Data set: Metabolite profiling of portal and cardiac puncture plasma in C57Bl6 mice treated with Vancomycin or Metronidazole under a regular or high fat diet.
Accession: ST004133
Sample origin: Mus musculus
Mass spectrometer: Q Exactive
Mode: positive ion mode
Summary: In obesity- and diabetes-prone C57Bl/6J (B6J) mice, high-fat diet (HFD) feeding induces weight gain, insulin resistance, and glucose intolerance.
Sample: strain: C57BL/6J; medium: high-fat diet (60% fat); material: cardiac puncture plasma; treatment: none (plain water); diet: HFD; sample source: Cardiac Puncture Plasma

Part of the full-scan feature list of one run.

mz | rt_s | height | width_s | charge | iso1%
244.225 | 116 | 3.0e5 | 1 | - | -
149.095 | 116 | 3.0e5 | 5 | - | -
256.189 | 116 | 2.9e5 | 1 | - | -
172.169 | 116 | 2.7e5 | 2 | - | -
175.147 | 116 | 2.6e5 | 2 | - | -
132.101 | 116 | 2.5e5 | 6 | - | -
76.382 | 116 | 2.4e5 | 2 | - | -
242.173 | 116 | 2.2e5 | 3 | - | -
279.091 | 116 | 2.2e5 | 2 | - | -
200.163 | 116 | 2.1e5 | 2 | - | -
540.443 | 116 | 2.0e5 | 2 | - | -
272.073 | 116 | 1.9e5 | 2 | - | -
102.709 | 116 | 1.9e5 | 1 | - | -
279.230 | 116 | 1.9e5 | 3 | - | -
319.126 | 116 | 1.8e5 | 3 | - | -
179.142 | 116 | 1.6e5 | 2 | - | -
171.614 | 116 | 1.6e5 | 1 | - | -
347.219 | 117 | 1.4e6 | 2 | 1 | 25
246.058 | 117 | 1.3e6 | 2 | - | -
71.085 | 117 | 1.0e6 | 3 | - | -
181.025 | 117 | 8.3e5 | 3 | - | -
198.051 | 117 | 6.6e5 | 2 | - | -
232.042 | 117 | 5.9e5 | 1 | - | -
287.194 | 117 | 4.6e5 | 2 | - | -
216.194 | 117 | 3.2e5 | 3 | - | -
197.153 | 117 | 2.5e5 | 2 | - | -
247.053 | 117 | 2.3e5 | 2 | - | -
167.046 | 117 | 2.1e5 | 2 | - | -
324.287 | 117 | 1.7e5 | 2 | - | -
158.026 | 117 | 1.3e6 | 5 | - | -
131.533 | 117 | 3.8e5 | 4 | - | -
111.020 | 117 | 3.4e5 | 4 | - | -
265.080 | 117 | 2.9e5 | 5 | - | -
112.111 | 117 | 1.9e5 | 3 | - | -
107.070 | 117 | 1.7e5 | 7 | - | -
140.999 | 117 | 4.2e5 | 6 | - | -
259.061 | 117 | 1.8e5 | 3 | - | -
130.049 | 117 | 2.6e5 | 5 | - | -
83.060 | 118 | 8.4e5 | 3 | - | -
304.297 | 118 | 5.2e5 | 5 | - | -
683.127 | 118 | 4.1e5 | 5 | - | -
728.163 | 118 | 1.7e5 | 3 | - | -
274.199 | 118 | 2.5e5 | 5 | - | -
131.106 | 118 | 2.4e5 | 5 | - | -
286.210 | 118 | 6.5e5 | 5 | - | -
682.121 | 118 | 5.3e5 | 3 | - | -
269.184 | 118 | 4.4e5 | 5 | - | -
261.088 | 118 | 1.6e5 | 5 | - | -
207.158 | 118 | 1.6e6 | 5 | 1 | 12
244.062 | 118 | 1.1e6 | 5 | - | -
219.021 | 118 | 5.1e5 | 4 | - | -
190.085 | 118 | 4.8e5 | 5 | - | -
283.173 | 118 | 3.9e5 | 11 | - | -
87.080 | 118 | 3.4e5 | 4 | - | -
332.328 | 118 | 3.1e5 | 5 | 1 | 23
224.184 | 118 | 2.9e5 | 4 | - | -
131.117 | 118 | 1.8e5 | 4 | - | -
73.064 | 118 | 1.8e5 | 3 | - | -
170.117 | 118 | 1.7e5 | 3 | - | -
463.853 | 119 | 1.7e5 | 3 | - | -
300.199 | 119 | 5.7e5 | 17 | - | -
206.065 | 119 | 4.4e5 | 4 | - | -
140.106 | 119 | 4.3e5 | 8 | - | -
145.060 | 119 | 3.7e5 | 4 | - | -
262.178 | 119 | 3.6e5 | 6 | - | -
182.018 | 119 | 2.9e5 | 4 | - | -
461.855 | 119 | 2.2e5 | 3 | - | -
240.151 | 119 | 1.9e5 | 11 | - | -
130.085 | 119 | 1.6e5 | 4 | - | -
274.076 | 119 | 1.4e6 | 10 | 1 | 9
232.068 | 119 | 5.6e5 | 5 | - | -
174.050 | 119 | 4.4e5 | 12 | - | -
344.225 | 119 | 3.2e5 | 12 | - | -
105.090 | 119 | 3.0e5 | 4 | - | -
130.158 | 119 | 2.0e5 | 5 | - | -
113.034 | 119 | 1.9e5 | 4 | - | -
250.054 | 120 | 3.1e5 | 5 | - | -
554.053 | 120 | 1.9e5 | 3 | - | -
334.073 | 120 | 1.8e5 | 4 | - | -
177.042 | 120 | 4.3e5 | 7 | - | -
707.069 | 120 | 1.7e5 | 4 | - | -
713.060 | 121 | 1.6e6 | 7 | 1 | 9
711.063 | 121 | 1.3e6 | 7 | 1 | 14
338.047 | 121 | 1.3e6 | 8 | - | -
340.044 | 121 | 1.0e6 | 9 | - | -
446.050 | 121 | 1.0e6 | 7 | - | -
444.054 | 121 | 8.5e5 | 9 | 1 | 8
336.050 | 121 | 6.5e5 | 9 | - | -
448.048 | 121 | 6.2e5 | 8 | - | -
499.054 | 121 | 6.2e5 | 8 | - | -
497.057 | 121 | 5.2e5 | 8 | - | -
342.042 | 121 | 4.3e5 | 8 | - | -
179.039 | 121 | 4.3e5 | 7 | - | -
391.050 | 121 | 3.2e5 | 7 | - | -
719.051 | 121 | 2.9e5 | 8 | - | -
189.063 | 121 | 2.2e5 | 5 | - | -
709.066 | 121 | 6.3e5 | 7 | 1 | 15
285.045 | 121 | 4.9e5 | 7 | - | -
393.047 | 121 | 3.2e5 | 8 | - | -
287.042 | 121 | 3.2e5 | 7 | - | -
